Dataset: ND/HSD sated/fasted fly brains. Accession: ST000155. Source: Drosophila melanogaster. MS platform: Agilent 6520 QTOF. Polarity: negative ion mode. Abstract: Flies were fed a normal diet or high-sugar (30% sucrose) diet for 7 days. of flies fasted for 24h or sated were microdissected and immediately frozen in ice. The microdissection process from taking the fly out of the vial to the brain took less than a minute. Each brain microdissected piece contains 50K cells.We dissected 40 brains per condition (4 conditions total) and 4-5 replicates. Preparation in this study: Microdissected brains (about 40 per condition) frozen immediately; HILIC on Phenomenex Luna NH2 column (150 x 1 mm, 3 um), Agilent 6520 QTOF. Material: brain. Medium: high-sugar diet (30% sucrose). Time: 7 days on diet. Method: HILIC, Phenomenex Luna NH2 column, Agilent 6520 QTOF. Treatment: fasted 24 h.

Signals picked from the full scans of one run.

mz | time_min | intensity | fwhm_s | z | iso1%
414.875 | 0.15 | 7.5e2 | 6 | - | -
270.883 | 0.28 | 9.7e2 | 5 | - | -
227.201 | 0.28 | 7.7e2 | 6 | - | -
352.858 | 0.30 | 7.4e2 | 21 | - | -
210.922 | 0.35 | 1.7e3 | 9 | - | -
257.924 | 0.35 | 7.2e2 | 17 | - | -
177.041 | 0.38 | 7.3e2 | 22 | - | -
193.054 | 0.40 | 8.7e2 | 15 | - | -
270.880 | 0.41 | 1.3e3 | 48 | - | -
235.183 | 0.43 | 6.5e2 | 17 | - | -
233.922 | 0.45 | 8.2e2 | 5 | - | -
475.837 | 0.45 | 7.7e2 | 13 | - | -
256.233 | 0.45 | 6.6e2 | 14 | - | -
249.022 | 0.46 | 6.7e2 | 15 | - | -
417.073 | 0.51 | 8.4e2 | 12 | - | -
395.866 | 0.53 | 7.8e2 | 18 | - | -
249.028 | 0.55 | 8.8e2 | 7 | - | -
1042.040 | 0.58 | 8.5e2 | 31 | - | -
727.987 | 0.58 | 6.6e2 | 15 | - | -
120.039 | 0.65 | 8.8e2 | 19 | - | -
398.863 | 0.66 | 7.7e2 | 85 | - | -
134.973 | 0.66 | 7.2e2 | 50 | - | -
212.912 | 0.68 | 6.9e2 | 15 | - | -
310.900 | 0.70 | 1.1e3 | 63 | - | -
605.998 | 0.71 | 7.8e2 | 23 | - | -
199.170 | 0.71 | 6.8e2 | 51 | - | -
352.854 | 0.73 | 9.8e2 | 30 | - | -
312.907 | 0.76 | 1.1e3 | 60 | - | -
288.910 | 0.76 | 1.1e3 | 68 | - | -
395.871 | 0.76 | 8.1e2 | 10 | - | -
234.924 | 0.78 | 8.3e2 | 6 | - | -
440.869 | 0.78 | 6.5e2 | 36 | - | -
256.234 | 0.81 | 6.4e2 | 15 | - | -
233.925 | 0.83 | 1.1e3 | 25 | - | -
257.926 | 0.85 | 6.4e2 | 11 | - | -
475.837 | 0.86 | 6.6e2 | 14 | - | -
475.842 | 0.88 | 6.9e2 | 45 | - | -
395.866 | 0.88 | 6.8e2 | 53 | - | -
338.896 | 0.91 | 1.2e3 | 55 | - | -
356.993 | 0.93 | 7.0e2 | 56 | - | -
248.971 | 0.96 | 1.7e3 | 9 | - | -
233.048 | 0.96 | 9.6e2 | 6 | - | -
249.025 | 0.96 | 7.2e2 | 8 | - | -
807.996 | 0.98 | 7.1e2 | 7 | - | -
210.924 | 1.00 | 2.0e3 | 66 | - | -
435.084 | 1.01 | 1.4e3 | 16 | 1 | 33
214.910 | 1.01 | 6.9e2 | 9 | - | -
141.016 | 1.03 | 9.1e2 | 79 | - | -
257.923 | 1.06 | 7.7e2 | 13 | - | -
397.864 | 1.08 | 8.0e2 | 52 | - | -
253.018 | 1.10 | 6.6e2 | 12 | - | -
227.202 | 1.10 | 6.6e2 | 51 | - | -
234.922 | 1.13 | 1.2e3 | 22 | - | -
440.871 | 1.15 | 6.6e2 | 21 | - | -
270.883 | 1.18 | 1.0e3 | 8 | - | -
177.040 | 1.18 | 8.2e2 | 34 | - | -
274.879 | 1.18 | 6.7e2 | 36 | - | -
193.054 | 1.20 | 1.1e3 | 89 | - | -
330.914 | 1.20 | 6.7e2 | 9 | - | -
352.856 | 1.25 | 7.4e2 | 45 | - | -
292.891 | 1.26 | 1.6e3 | 20 | - | -
310.900 | 1.26 | 8.6e2 | 21 | - | -
233.924 | 1.30 | 1.3e3 | 20 | - | -
312.905 | 1.30 | 9.1e2 | 7 | - | -
214.913 | 1.30 | 6.4e2 | 4 | - | -
270.880 | 1.33 | 1.1e3 | 24 | - | -
234.924 | 1.35 | 9.0e2 | 8 | - | -
176.047 | 1.38 | 1.4e3 | 8 | - | -
335.901 | 1.38 | 1.3e3 | 46 | - | -
292.889 | 1.40 | 1.5e3 | 14 | 1 | 26
335.899 | 1.40 | 8.9e2 | 16 | - | -
249.023 | 1.40 | 8.7e2 | 16 | - | -
310.904 | 1.40 | 8.4e2 | 9 | - | -
98.951 | 1.40 | 7.9e2 | 3 | - | -
358.879 | 1.40 | 6.5e2 | 30 | - | -
120.038 | 1.43 | 9.2e2 | 40 | - | -
233.048 | 1.43 | 8.1e2 | 10 | - | -
233.925 | 1.45 | 1.1e3 | 10 | - | -
156.948 | 1.45 | 1.0e3 | 13 | - | -
337.895 | 1.50 | 8.5e2 | 10 | - | -
233.922 | 1.51 | 7.6e2 | 15 | - | -
156.945 | 1.56 | 9.1e2 | 10 | - | -
283.265 | 1.58 | 1.8e3 | 6 | - | -
983.996 | 1.58 | 1.8e3 | 81 | - | -
208.071 | 1.58 | 1.3e3 | 28 | - | -
529.460 | 1.58 | 7.0e2 | 10 | - | -
233.046 | 1.60 | 6.8e2 | 4 | - | -
609.557 | 1.61 | 1.8e3 | 8 | 1 | 62
637.587 | 1.61 | 1.7e3 | 9 | 1 | 62
727.991 | 1.61 | 6.5e2 | 25 | - | -
508.281 | 1.61 | 6.5e2 | 8 | - | -
431.138 | 1.63 | 2.0e3 | 13 | - | -
567.520 | 1.63 | 1.1e3 | 4 | - | -
714.410 | 1.63 | 1.0e3 | 8 | - | -
235.179 | 1.63 | 9.7e2 | 10 | - | -
622.543 | 1.63 | 9.5e2 | 12 | - | -
581.526 | 1.63 | 9.3e2 | 8 | - | -
597.521 | 1.65 | 2.0e3 | 12 | - | -
653.301 | 1.65 | 1.8e3 | 12 | 1 | 38
598.519 | 1.65 | 1.8e3 | 6 | - | -
